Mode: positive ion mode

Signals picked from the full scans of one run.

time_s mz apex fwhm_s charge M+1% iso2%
591 325.230 1.2e2 27 1 28 -
593 318.294 1.3e2 4 1 22 -
593 243.879 5.8e1 25 - - -
595 114.038 7.4e1 5 - - -
595 465.165 5.9e1 5 - - -
596 178.033 1.1e2 25 - - -
596 114.036 8.8e1 25 - - -
598 666.401 5.5e1 17 - - -
598 140.950 7.1e1 19 - - -
599 182.959 5.8e1 14 - - -
600 191.175 1.5e2 26 1 16 -
600 153.125 5.5e1 26 - - -
601 135.115 1.1e2 26 1 17 -
601 111.116 6.7e1 24 - - -
601 297.236 6.4e1 25 - - -
603 318.293 9.6e1 18 - - -
603 367.138 9.4e1 6 2 43 -
604 346.285 8.2e1 6 - - -
604 353.257 7.5e1 17 - - -
604 599.400 7.3e1 29 1 47 -
604 1041.295 5.7e1 21 - - -
604 1045.295 5.5e1 33 - - -
604 337.227 2.2e2 28 - - -
604 1045.045 6.1e1 30 - - -
607 353.200 7.9e1 18 - - -
607 346.288 6.8e1 11 - - -
608 476.272 7.0e1 4 - - -
611 316.314 9.0e1 31 1 27 -
613 518.311 1.3e2 5 - - -
613 353.202 6.7e1 9 - - -
615 367.135 8.5e1 23 - - -
615 623.265 5.6e1 18 - - -
622 293.204 1.4e2 30 1 23 -
623 111.519 5.9e1 4 - - -
624 476.267 1.5e2 21 - - -
626 343.220 6.4e1 5 - - -
626 477.273 5.7e1 10 - - -
628 519.320 7.6e1 14 1 29 -
628 147.933 1.1e2 7 - - -
628 519.315 8.0e1 11 - - -
